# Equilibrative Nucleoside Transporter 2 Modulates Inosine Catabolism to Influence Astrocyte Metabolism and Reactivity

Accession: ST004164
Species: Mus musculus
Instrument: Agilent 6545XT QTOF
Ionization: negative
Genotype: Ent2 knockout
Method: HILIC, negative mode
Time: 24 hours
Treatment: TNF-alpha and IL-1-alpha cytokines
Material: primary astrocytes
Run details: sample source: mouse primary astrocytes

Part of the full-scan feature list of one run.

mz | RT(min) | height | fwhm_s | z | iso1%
83.0 | 0.13 | 1.3e3 | 4 | - | -
98.9 | 0.13 | 2.4e4 | 4 | - | -
100.9 | 0.13 | 6.4e3 | 5 | - | -
73.0 | 0.57 | 4.1e2 | 17 | - | -
695.3 | 0.80 | 9.4e2 | 3 | - | -
222.9 | 0.82 | 4.2e3 | 2 | - | -
165.0 | 0.82 | 1.6e3 | 2 | - | -
313.1 | 0.82 | 6.4e2 | 2 | - | -
389.3 | 0.82 | 1.2e4 | 2 | 1 | 18
59.0 | 0.82 | 7.4e3 | 2 | - | -
293.2 | 0.82 | 2.5e3 | 3 | 1 | 16
91.0 | 0.82 | 1.2e3 | 2 | - | -
374.2 | 0.82 | 1.1e3 | 2 | - | -
434.3 | 0.82 | 8.9e2 | 2 | - | -
265.1 | 0.83 | 3.9e3 | 3 | 1 | 12
473.2 | 0.84 | 6.2e2 | 2 | - | -
219.9 | 0.88 | 5.6e2 | 4 | - | -
215.9 | 0.89 | 6.6e3 | 4 | - | -
217.9 | 0.89 | 4.3e3 | 5 | - | -
198.9 | 0.89 | 3.1e3 | 4 | - | -
451.9 | 0.89 | 1.9e3 | 3 | - | -
200.9 | 0.89 | 1.8e3 | 4 | - | -
449.9 | 0.89 | 1.5e3 | 3 | - | -
453.9 | 0.89 | 1.1e3 | 3 | - | -
568.9 | 0.89 | 5.3e2 | 2 | - | -
283.3 | 0.90 | 1.1e3 | 2 | - | -
255.2 | 0.91 | 5.2e3 | 2 | 1 | 17
199.2 | 0.92 | 1.6e3 | 2 | - | -
322.8 | 0.92 | 1.5e3 | 3 | - | -
320.8 | 0.92 | 1.2e3 | 3 | - | -
324.8 | 0.92 | 4.5e2 | 6 | - | -
336.8 | 0.92 | 8.0e2 | 13 | - | -
338.8 | 0.92 | 6.5e2 | 12 | - | -
157.0 | 0.94 | 4.2e2 | 6 | - | -
201.0 | 0.95 | 6.7e2 | 7 | - | -
173.0 | 0.97 | 4.7e2 | 5 | - | -
217.0 | 0.98 | 6.4e2 | 6 | - | -
69.0 | 1.09 | 6.8e3 | 18 | - | -
215.9 | 1.20 | 4.5e3 | 5 | - | -
217.9 | 1.20 | 3.0e3 | 5 | - | -
198.9 | 1.20 | 2.0e3 | 5 | - | -
451.9 | 1.20 | 8.0e2 | 4 | - | -
456.8 | 1.20 | 6.1e2 | 3 | - | -
449.9 | 1.20 | 5.6e2 | 3 | - | -
220.9 | 1.21 | 2.3e4 | 5 | - | -
222.9 | 1.21 | 1.3e4 | 5 | - | -
200.9 | 1.21 | 1.1e3 | 5 | - | -
454.9 | 1.21 | 5.6e2 | 2 | - | -
236.9 | 1.22 | 4.0e3 | 5 | - | -
240.9 | 1.22 | 5.2e2 | 4 | - | -
83.0 | 1.22 | 2.5e5 | 6 | - | -
201.0 | 1.22 | 5.6e2 | 6 | - | -
354.0 | 1.22 | 5.3e2 | 3 | - | -
98.9 | 1.23 | 3.7e6 | 6 | 1 | 0
100.9 | 1.23 | 1.1e6 | 6 | 1 | 0
85.0 | 1.23 | 6.3e4 | 6 | - | -
224.9 | 1.23 | 1.7e3 | 5 | - | -
69.0 | 1.24 | 4.0e3 | 6 | - | -
238.9 | 1.24 | 2.5e3 | 5 | - | -
249.0 | 1.24 | 2.4e3 | 45 | - | -
113.0 | 1.24 | 6.4e2 | 8 | - | -
67.0 | 1.25 | 1.1e4 | 6 | - | -
114.0 | 1.25 | 7.8e3 | 4 | - | -
57.0 | 1.25 | 5.7e2 | 2 | - | -
77.0 | 1.26 | 3.0e3 | 5 | - | -
255.2 | 1.26 | 2.9e3 | 4 | 1 | 18
59.0 | 1.26 | 1.1e3 | 5 | - | -
283.3 | 1.26 | 7.4e2 | 6 | - | -
62.0 | 1.27 | 7.7e3 | 3 | - | -
141.0 | 1.27 | 1.1e3 | 5 | - | -
183.9 | 1.27 | 9.9e2 | 2 | - | -
227.1 | 1.27 | 5.6e2 | 4 | - | -
229.0 | 1.27 | 6.5e3 | 2 | - | -
199.2 | 1.27 | 4.6e3 | 2 | - | -
344.0 | 1.27 | 3.9e3 | 2 | - | -
146.0 | 1.27 | 1.0e3 | 4 | - | -
75.0 | 1.28 | 1.7e4 | 2 | - | -
500.3 | 1.28 | 2.1e3 | 2 | - | -
77.0 | 1.28 | 8.0e2 | 2 | - | -
318.9 | 1.29 | 1.8e3 | 3 | - | -
134.0 | 1.29 | 1.3e3 | 2 | - | -
316.9 | 1.30 | 2.6e3 | 3 | - | -
242.2 | 1.38 | 7.1e2 | 3 | - | -
229.0 | 1.44 | 6.8e2 | 7 | - | -
80.9 | 1.46 | 1.2e3 | 7 | - | -
239.0 | 1.48 | 1.7e4 | 3 | - | -
78.9 | 1.48 | 9.3e2 | 7 | - | -
344.0 | 1.49 | 9.3e2 | 7 | - | -
208.0 | 1.49 | 6.0e2 | 7 | - | -
124.0 | 1.50 | 3.3e3 | 8 | - | -
130.0 | 1.50 | 1.8e3 | 10 | - | -
80.0 | 1.50 | 1.0e3 | 8 | - | -
239.0 | 1.51 | 2.0e4 | 4 | 1 | 6
261.0 | 1.51 | 4.1e2 | 6 | - | -
148.0 | 1.51 | 5.0e2 | 6 | - | -
71.0 | 1.51 | 4.3e2 | 6 | - | -
269.0 | 1.63 | 4.8e2 | 8 | - | -
141.0 | 1.68 | 1.3e3 | 17 | - | -
134.0 | 1.69 | 2.9e3 | 9 | - | -
77.0 | 1.73 | 4.9e2 | 31 | - | -
